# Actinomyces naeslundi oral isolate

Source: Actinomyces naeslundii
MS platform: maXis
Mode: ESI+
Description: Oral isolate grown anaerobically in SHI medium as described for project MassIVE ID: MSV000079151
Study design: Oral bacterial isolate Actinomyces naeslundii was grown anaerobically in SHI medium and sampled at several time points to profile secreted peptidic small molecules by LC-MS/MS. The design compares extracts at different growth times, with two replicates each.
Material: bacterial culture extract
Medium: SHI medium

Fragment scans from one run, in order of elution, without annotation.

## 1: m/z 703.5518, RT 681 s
124.9999,8
135.0037,3
166.0641,3
184.0730,100
185.0769,15
194.9241,3
268.2573,4
291.2707,3
325.2742,3
329.8702,4
338.9099,3
370.8286,4
485.1183,3
520.4693,3
644.0081,4
656.1907,3
700.5919,4
701.5531,4

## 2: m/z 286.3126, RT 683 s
97.0665,7
106.0750,10
119.0783,7
147.1123,6
155.1809,9
157.0983,6
161.1324,6
201.9381,8
203.1844,8
209.0846,6
217.1524,7
219.0481,7
226.9111,7
243.2115,7
247.8924,6
269.2197,12
271.2317,6
286.3087,100

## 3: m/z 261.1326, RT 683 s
159.0098,10
199.1311,12
203.1078,10
204.1358,9
219.1394,11
221.1473,9
222.1784,11
238.9134,11
258.1486,6
261.1293,100

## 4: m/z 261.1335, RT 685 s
145.1037,8
203.1417,8
221.8731,12
228.9212,5
259.2787,10
261.1298,100

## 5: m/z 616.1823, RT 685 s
220.9462,9
233.2170,9
271.2231,9
287.2396,10
301.2074,8
317.2134,9
325.8704,10
340.9207,9
350.2430,9
363.1352,11
434.9144,8
440.9491,10
464.7396,9
506.8840,9
557.1636,18
558.1613,14
614.1782,8
616.1788,100

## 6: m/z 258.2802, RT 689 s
107.9600,29
134.9667,37
156.8888,71
171.0678,82
176.8899,69
195.0075,56
201.9890,59
217.8832,67
218.9921,65
219.1100,67
229.0416,63
237.9362,76
238.2556,44
241.2106,41
256.2596,64
258.2808,100

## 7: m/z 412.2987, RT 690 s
113.0836,8
116.0509,8
145.0773,7
180.9563,7
283.0958,10
299.8757,9
331.1548,8
370.7520,8
371.2659,17
371.4268,11
376.3183,100
377.3201,36
378.3300,9
380.2707,17
380.7822,7
381.1784,10
381.7848,9
412.2932,75

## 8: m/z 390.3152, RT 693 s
107.0826,23
123.0791,22
135.1108,24
162.9434,32
198.1834,16
198.9655,19
262.1482,17
301.2940,21
319.3009,83
320.3036,31
336.3246,100
337.3283,26
354.3355,21
355.3208,21
370.2516,24
371.7665,32
372.3030,27
380.7860,20

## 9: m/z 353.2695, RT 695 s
109.0484,9
121.1021,8
124.9980,9
141.1231,9
156.9762,9
159.9701,10
184.0725,14
264.2690,26
265.2736,11
282.9052,10
290.1277,9
311.1985,13
323.2389,10
331.2962,12
335.2970,15
336.1753,11
337.3001,8
353.2657,100

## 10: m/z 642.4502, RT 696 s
111.1219,75
135.0038,58
162.9261,65
191.1473,59
216.9268,64
286.0099,68
288.9219,81
295.2379,66
299.1250,64
329.2310,66
351.8136,59
441.0078,62
441.1708,60
512.1492,68
536.8600,68
557.9944,73
637.9667,62
642.4449,100

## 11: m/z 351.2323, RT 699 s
97.0980,12
121.0979,15
173.0938,11
184.0713,26
189.0427,12
195.9426,12
221.1919,12
240.9297,11
272.9784,12
273.1758,15
285.1187,14
309.2133,27
309.9955,12
310.2280,18
313.2311,12
327.2243,18
342.1788,12
351.2292,100

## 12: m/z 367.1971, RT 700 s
98.9759,8
119.0111,9
147.1173,11
163.1497,8
197.0461,10
214.9703,9
229.0780,11
236.0736,8
241.0501,8
267.1699,9
309.2267,8
327.2325,14
341.2370,9
343.8781,9
344.2250,9
345.0859,9
365.1318,24
367.1927,100

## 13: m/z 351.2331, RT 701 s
119.0154,11
122.1030,10
124.9987,10
154.9431,12
157.1034,11
159.0777,13
166.0682,10
184.0710,36
185.0727,10
223.0635,13
224.2063,11
251.8911,12
253.1185,11
264.2700,17
309.2178,10
327.1507,12
349.1789,31
351.2298,100

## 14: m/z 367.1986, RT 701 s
104.9988,31
151.0049,27
161.1325,47
163.0023,32
183.0410,28
191.0427,28
202.1673,29
223.1051,34
251.0611,30
267.0938,28
275.1462,31
279.0986,31
281.1871,34
283.1394,43
337.0771,36
338.2400,35
359.8057,30
365.1397,100

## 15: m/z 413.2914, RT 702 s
98.9739,12
111.0128,12
126.9801,11
137.9729,10
162.9473,11
187.0477,12
207.1755,11
264.2697,11
279.0654,14
336.2081,13
371.2774,15
377.3146,12
380.2622,11
382.2829,14
383.1940,12
396.2292,12
407.2102,13
413.2858,100

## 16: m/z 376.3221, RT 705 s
119.9247,39
135.0061,68
145.0462,49
184.0683,54
210.9623,43
238.9135,64
238.9644,80
246.8615,45
251.9069,57
271.1499,55
278.8659,48
328.2242,43
333.8839,40
345.2374,61
352.2653,42
355.7064,84
356.6604,63
374.2937,100

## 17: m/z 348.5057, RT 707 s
184.0873,38
186.0801,46
193.0202,66
211.1272,31
221.1535,35
235.2152,31
246.9223,42
247.9239,34
263.2551,51
287.2313,39
298.7122,40
304.1577,43
309.2195,100
310.3496,51
327.2290,41
328.2244,36
343.1736,34
344.1882,34

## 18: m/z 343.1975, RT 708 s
110.9770,9
113.9913,10
117.0716,9
131.0854,10
165.0261,10
191.1803,10
223.0547,13
240.0717,10
259.8592,9
261.1151,9
272.0126,9
281.1072,10
287.2312,10
310.1252,11
315.1572,10
335.1034,13
341.2085,11
343.1938,100

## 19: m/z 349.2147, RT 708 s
151.1419,7
187.1077,7
198.0011,6
214.9178,9
224.9341,6
228.8883,9
246.1379,6
264.2762,8
271.1304,12
283.2266,6
295.0909,7
297.9078,7
309.2224,22
310.2241,12
333.2807,8
343.2842,7
344.1956,7
349.2119,100

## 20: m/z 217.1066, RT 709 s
134.0942,7
139.8940,9
146.9918,8
176.9695,6
181.0567,11
188.1053,8
196.0847,4
196.1293,8
214.0899,10
217.1046,100

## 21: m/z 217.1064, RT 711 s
111.1156,7
134.0965,6
137.0650,9
161.1351,6
193.1141,6
194.9465,7
210.9219,5
217.1049,100

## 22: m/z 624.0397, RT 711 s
289.9427,2
290.9318,2
351.9618,2
393.9695,6
413.9789,3
415.9686,2
455.9870,3
475.9944,5
477.9860,6
540.0059,11
541.0063,3
558.0139,7
622.0302,100

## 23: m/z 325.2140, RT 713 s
135.0801,5
149.1301,6
207.1697,6
208.1764,5
256.2242,4
261.8874,4
265.2476,6
286.3163,6
289.0843,3
289.1689,5
290.7209,6
297.1662,7
299.1972,5
303.2766,4
321.7914,3
325.2104,100

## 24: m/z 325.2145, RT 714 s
95.0866,9
108.9736,8
145.1157,6
167.1394,10
186.1451,8
203.1703,12
225.8872,7
227.0912,7
231.1005,7
245.1241,8
263.8524,7
265.2476,8
269.1938,9
285.2745,8
286.3103,12
299.1800,9
306.0869,8
325.2129,100

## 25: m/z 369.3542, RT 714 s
96.0887,14
107.0892,13
109.1003,19
119.0821,22
147.1173,29
149.1347,12
161.1344,34
163.1446,22
165.1641,13
309.2145,15
313.9500,13
321.2026,20
327.2285,16
328.9963,13
337.2123,15
338.9978,12
367.1360,14
369.3525,100

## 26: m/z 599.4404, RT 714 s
304.2547,6
316.2285,6
319.1946,38
319.2723,7
320.1978,8
325.2026,6
337.2045,100
338.2031,11
339.2092,16
341.1874,5
345.1856,6
355.2174,12
362.2674,6
464.1436,5
496.3029,6
529.3242,6
563.3900,8
596.3729,5

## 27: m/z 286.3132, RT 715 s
119.0863,10
141.8973,5
142.0775,6
149.1325,8
163.1218,7
173.1383,5
176.1165,8
181.1022,7
185.1040,5
225.8962,7
235.1632,8
242.1204,7
243.2310,7
260.1351,8
271.2417,6
272.8074,7
284.3396,6
286.3114,100

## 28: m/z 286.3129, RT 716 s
107.0706,8
121.0979,11
130.9715,7
156.1868,10
163.1167,9
181.0460,9
189.8644,8
193.8754,11
205.9113,9
206.9234,9
221.9206,9
231.1792,10
242.0987,11
259.2401,8
268.2933,8
269.2199,11
284.1416,8
286.3096,100

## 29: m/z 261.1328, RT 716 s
189.1576,9
203.0200,6
203.1380,10
204.1416,8
206.9292,11
222.1829,8
259.0897,8
259.2788,6
261.1302,100

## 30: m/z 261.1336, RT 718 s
152.1589,5
156.9737,7
179.9604,7
203.1382,10
215.0315,8
221.1445,9
222.1786,7
259.2148,8
261.1314,100

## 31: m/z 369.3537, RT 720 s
93.0676,14
109.1011,12
117.0694,12
119.0858,18
121.1023,18
133.0973,16
135.1147,28
147.1171,37
161.1311,40
162.1341,20
165.1656,16
187.1505,16
229.1959,12
259.2389,16
273.2611,12
287.2706,20
313.2849,17
369.3505,100

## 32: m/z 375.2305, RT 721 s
103.0542,12
158.9648,9
174.9974,14
198.0572,15
219.1161,8
291.0978,8
293.1762,10
317.1353,11
319.1907,10
322.7490,13
332.1735,10
334.1642,8
346.1516,8
349.8753,10
358.9984,12
363.1621,10
373.2727,12
375.2254,100

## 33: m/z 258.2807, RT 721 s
110.9730,42
115.9674,26
119.0850,29
143.1090,33
167.1420,23
169.0980,37
189.9496,40
211.0983,27
213.1331,30
241.1058,30
256.2703,35
258.2782,100

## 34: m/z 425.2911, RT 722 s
137.1279,3
142.0230,2
177.1681,4
238.9505,2
252.9916,3
262.0936,3
276.2368,2
325.1632,2
331.2129,3
334.1531,3
369.2050,3
369.2364,3
385.1756,2
386.6652,2
406.7204,2
418.7974,2
423.3590,4
425.2874,100

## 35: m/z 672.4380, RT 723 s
125.1255,10
135.0038,11
142.0277,10
184.0726,15
197.0082,10
200.9525,14
226.9535,10
252.2694,16
265.1212,10
325.2708,19
350.2415,11
391.1865,10
394.8874,10
427.9617,11
437.8747,10
513.1991,10
670.4418,11
672.4320,100

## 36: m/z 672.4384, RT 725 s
149.1374,16
164.0076,7
247.2382,8
280.3136,9
325.2693,18
350.2408,7
357.2058,8
372.2215,12
406.2711,8
417.8979,10
427.7848,8
479.2062,8
587.8404,7
668.4733,7
669.3986,10
669.9457,7
670.4774,8
672.4331,100

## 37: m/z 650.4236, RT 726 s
184.0793,11
202.9889,7
216.0630,7
242.9354,7
250.9131,8
314.0912,8
325.2724,9
326.2768,11
330.1418,8
353.2898,7
373.1205,7
377.2584,12
379.1339,7
422.2460,7
512.8882,7
647.4686,16
648.2399,7
650.4199,100

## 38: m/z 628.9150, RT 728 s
196.9357,8
209.1252,12
231.1038,7
280.1838,8
301.1457,7
319.9308,7
324.2096,9
342.1275,7
434.3258,7
436.8554,7
456.8838,9
492.8733,7
568.0768,8
617.3857,11
625.9153,10
626.3436,7
627.0361,9
628.9095,100

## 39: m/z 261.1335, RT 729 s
107.9456,40
107.9663,52
135.0039,57
135.9467,59
136.0789,83
149.9966,70
195.9455,46
203.1336,59
234.0112,44
234.0660,47
259.0985,68
259.2085,54
259.2786,100

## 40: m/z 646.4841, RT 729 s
111.1262,12
238.1054,11
239.0768,14
251.2297,12
252.2717,11
271.2254,32
272.2327,18
297.2405,13
298.2516,12
325.2698,36
340.9285,11
376.2558,30
505.4569,21
506.4584,14
571.1594,13
644.0096,100
644.4227,22
646.4747,37

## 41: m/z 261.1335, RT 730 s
133.9583,82
152.9948,64
171.0758,55
203.1375,100
222.1787,68
231.9727,54
239.9052,78
258.2864,64
259.0912,72

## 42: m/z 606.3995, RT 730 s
134.9992,6
157.9852,5
158.9573,5
166.0606,7
242.1669,5
289.9242,5
319.1978,4
336.9566,6
338.1743,5
400.9336,5
421.9066,6
550.3907,5
567.4315,5
569.5146,5
596.3974,5
602.9180,6
604.4089,5
606.3922,100

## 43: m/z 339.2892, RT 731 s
107.9642,8
135.0986,7
151.1297,9
210.9017,6
218.8716,13
228.9395,10
239.1229,13
337.1016,32
337.2234,8
339.2858,100

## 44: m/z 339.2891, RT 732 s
180.1341,12
184.0711,9
204.0621,10
215.0929,6
229.1051,13
263.1289,6
297.1458,9
298.1552,11
301.1490,9
314.1970,10
322.1486,8
335.6756,9
337.1085,11
337.2124,8
337.2636,10
339.2884,100

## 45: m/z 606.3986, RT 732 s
198.1524,9
210.1856,8
226.9504,9
243.9417,8
302.8609,11
321.2063,9
425.2899,8
485.3468,9
516.8485,10
527.7003,8
550.7452,9
573.8972,9
600.3358,10
603.2748,10
603.4608,10
604.4100,13
604.5482,8
606.3976,100

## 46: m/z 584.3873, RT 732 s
158.9648,6
275.0836,6
275.9028,6
278.8993,7
302.9267,6
339.3024,6
388.7775,7
392.7903,7
396.2570,7
495.4035,8
520.2651,6
521.6101,6
573.3904,6
581.8724,8
582.3381,9
582.4918,7
582.8281,7
584.3823,100

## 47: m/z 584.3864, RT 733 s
167.1935,8
177.1152,6
181.0996,8
211.2313,7
228.1993,7
244.9093,6
248.9969,8
260.9511,9
292.1922,7
319.3044,6
349.9907,9
421.2487,7
435.9779,6
556.7870,6
559.3869,10
574.8941,8
582.4630,8
584.3809,100

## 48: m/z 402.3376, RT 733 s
105.0722,13
107.0913,17
249.9116,15
311.9398,15
312.2773,15
321.7237,15
327.2300,14
356.9952,17
360.8674,16
361.1888,19
363.7502,14
364.2552,15
364.3007,16
367.9870,14
369.0032,16
378.0089,15
379.9442,21
402.3352,100

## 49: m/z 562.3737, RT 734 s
133.0867,6
306.8604,6
311.2477,6
313.2628,7
335.0997,6
365.1330,6
367.8228,7
383.7435,7
402.9165,7
403.3680,7
495.8022,6
501.4906,6
504.2620,7
522.5058,6
551.8763,6
559.1185,7
559.3990,12
562.3680,100

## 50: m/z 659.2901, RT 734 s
166.9414,7
237.0960,6
290.2665,8
341.2113,7
374.3285,6
424.9493,8
467.8426,7
486.9746,6
489.8599,7
530.7264,7
557.1598,11
616.1722,10
618.1965,7
641.5054,8
644.4597,7
656.4207,6
657.6297,7
659.2864,100

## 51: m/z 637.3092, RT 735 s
148.1232,19
175.0131,7
239.0461,8
254.1388,9
337.0266,50
359.9794,7
393.0838,30
394.0771,7
415.0143,7
469.1166,15
471.1371,8
502.7660,8
525.1783,21
581.2390,22
582.2401,11
583.2686,7
615.6902,7
637.3005,100

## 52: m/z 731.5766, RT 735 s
113.9955,8
158.9623,11
159.9675,10
184.0728,100
185.0736,12
338.8992,9
372.9474,9
493.2530,10
524.8284,9
547.4002,9
630.3391,10
660.2801,8
664.7838,16
714.5309,8
728.3030,13
729.4548,8
729.5884,17
731.5682,15

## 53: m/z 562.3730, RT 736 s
128.0679,7
163.1422,6
236.9827,6
276.1542,5
278.1753,7
309.3372,7
328.0298,5
333.2735,6
348.8970,6
427.8508,6
447.3288,8
495.0232,6
499.0114,5
546.7225,7
559.4073,12
560.3490,6
560.4236,15
562.3710,100

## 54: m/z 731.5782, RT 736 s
107.9663,16
184.0720,100
184.8875,11
185.0788,26
204.1816,16
218.9132,11
265.1732,11
302.2171,11
310.8550,12
372.9630,12
385.8244,13
457.8029,11
660.3018,24
682.2253,11
684.9779,12
728.2859,11
729.5825,28
731.5686,12

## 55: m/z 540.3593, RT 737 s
134.0966,5
135.0177,9
184.8875,5
221.1358,5
282.2763,7
295.1150,5
328.8810,6
336.9243,7
371.3083,6
393.2994,6
404.9125,6
451.7721,6
455.1115,6
455.9355,7
467.3135,6
520.4700,8
538.4066,5
540.3574,100

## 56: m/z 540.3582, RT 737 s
159.1155,5
196.1656,4
200.9582,4
207.1384,5
282.2831,4
295.8026,4
300.2794,4
313.3087,3
380.0878,3
399.3612,4
480.8808,4
481.1776,3
481.2587,4
495.3196,3
538.3508,4
538.5837,4
538.7989,4
540.3541,100

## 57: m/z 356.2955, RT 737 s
203.0258,6
213.1389,7
240.9607,10
255.1012,10
263.0451,10
271.9241,7
291.0164,8
295.2783,9
313.2489,8
313.2940,12
315.2916,10
316.3173,8
321.1886,9
331.3000,7
336.6756,9
354.1357,7
354.3305,7
356.2937,100

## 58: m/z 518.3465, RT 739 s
184.0726,9
184.8766,9
203.1392,12
209.0503,10
243.1497,12
276.1607,13
314.9982,10
342.2893,9
363.9058,10
370.0858,9
392.8810,9
431.9316,8
438.3163,9
477.2695,9
479.3238,9
515.3792,9
516.3974,11
518.3404,100

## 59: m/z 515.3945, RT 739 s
141.1302,74
145.0103,59
158.0152,67
166.0888,79
179.1258,84
226.9480,96
227.0553,60
243.9395,100
277.9296,73
378.9362,74
382.2869,83
423.2894,93
472.2956,73
475.2759,66
478.1095,60
479.3151,74
494.3454,84
507.8571,66

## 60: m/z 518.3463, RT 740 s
167.0931,5
191.0455,10
198.1495,5
270.8911,4
365.3307,5
376.1094,5
401.8465,5
458.3053,6
458.8678,5
504.0251,6
507.3548,6
507.7538,5
515.3419,5
515.3952,14
515.8353,5
516.3917,9
516.5045,5
518.3421,100

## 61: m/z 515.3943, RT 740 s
135.0038,32
143.0232,40
150.9755,31
162.9490,24
166.0887,28
226.9515,35
232.1273,31
244.9809,22
301.2145,28
329.2094,22
336.2847,37
372.2828,22
449.2247,25
457.3242,25
477.3302,22
496.1478,37
513.3929,37
515.3926,100

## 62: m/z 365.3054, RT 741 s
125.0922,8
128.9635,6
191.9488,9
219.1779,8
227.9288,3
240.0716,4
253.8723,6
260.1447,6
262.2483,6
279.9438,6
305.2379,5
308.9417,5
316.0269,5
327.2351,6
333.2733,7
357.2809,6
363.3289,4
365.3026,100

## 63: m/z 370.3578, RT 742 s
105.0752,29
119.0868,30
121.1013,30
123.1199,47
135.1164,94
147.1151,88
149.1357,31
161.1348,45
179.1844,32
189.1660,36
199.1172,31
215.1804,28
234.2303,30
257.2244,40
259.2441,32
301.2106,58
368.4165,56
370.3535,100

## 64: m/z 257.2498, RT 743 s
93.0714,51
95.0886,79
97.0627,72
103.0749,60
109.1066,50
111.0820,51
117.0919,100
121.0979,59
135.1194,58
157.1034,52
159.1355,82
177.1599,55
185.1527,58
185.9362,53
187.1458,56
193.1750,55
219.2115,65
238.2343,55

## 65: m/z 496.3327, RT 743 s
194.0972,12
197.1842,11
217.0998,12
218.9187,12
278.2349,17
284.2893,13
313.1959,15
366.2672,12
381.3186,11
392.3565,12
430.0186,12
439.3252,13
452.2034,11
458.1222,10
493.3307,26
493.8189,12
494.0976,10
496.3291,100

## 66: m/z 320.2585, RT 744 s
169.1006,13
184.8874,6
192.0646,8
197.1284,11
215.0929,7
239.8589,5
279.0189,12
279.2383,8
296.1894,11
301.2525,15
315.2208,13
318.1248,11
320.2548,100

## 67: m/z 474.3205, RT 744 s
244.9404,5
250.1850,4
288.2289,4
327.8315,3
351.2054,3
364.3197,4
369.1102,4
390.1913,4
392.8810,5
412.0195,4
423.3426,3
431.2907,3
441.2378,5
463.0424,4
471.3094,4
472.3255,4
472.3632,3
474.3155,100

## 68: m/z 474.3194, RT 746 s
132.9858,15
178.1178,15
183.2136,15
200.9526,16
211.8914,15
221.1800,13
246.1506,12
252.8652,12
266.1724,17
270.9832,13
308.1484,11
334.3353,12
362.3018,15
403.2364,14
428.0568,12
431.1339,14
472.4473,15
474.3162,100

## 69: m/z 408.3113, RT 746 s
108.0387,14
135.0039,14
151.0979,15
164.1047,14
179.1312,15
192.1347,16
197.9985,11
210.1857,14
221.1759,100
236.1594,20
250.1777,61
251.1809,27
266.1714,38
273.1825,10
294.1688,12
340.9212,12
357.3602,11
364.3009,11

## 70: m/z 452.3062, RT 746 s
135.0016,12
161.9700,11
173.0049,9
208.0388,9
280.8705,11
320.8641,13
350.2851,8
369.2634,9
385.1798,8
385.8480,8
391.0215,9
408.2875,9
408.9473,14
435.3177,8
435.3550,9
449.1576,7
450.3478,8
452.3042,100

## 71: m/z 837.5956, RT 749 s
158.9648,10
174.9631,16
207.1440,10
226.9541,12
237.0746,13
244.1624,11
346.9480,10
490.6531,9
514.8506,10
564.3589,14
568.8736,13
577.7845,10
628.8610,9
652.4395,14
701.8469,11
708.8290,10
751.5618,10
837.5907,100

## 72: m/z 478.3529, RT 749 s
135.1171,16
136.0510,13
137.8256,12
160.9608,16
226.9593,13
265.2444,10
287.2330,10
300.9279,10
334.3169,14
338.2072,14
364.8669,15
389.2406,11
396.1702,14
415.0442,19
436.7968,12
475.3129,17
476.3313,12
478.3532,100

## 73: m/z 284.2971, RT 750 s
93.0695,9
106.0722,11
109.1066,12
111.1177,9
116.1057,11
123.1102,10
132.9628,8
139.1160,9
159.0778,9
163.1463,16
167.1420,11
221.1683,11
223.2390,8
224.2094,8
227.1723,9
265.2542,11
266.2632,10
284.2961,100

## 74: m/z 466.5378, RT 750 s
107.9684,9
139.1489,10
141.9566,11
164.9034,13
242.2939,10
265.9580,11
275.0671,12
276.8656,11
321.2669,10
366.2406,12
382.2013,10
385.1796,14
399.2458,14
403.8119,10
425.1627,12
429.4494,10
464.3625,11
466.5338,100
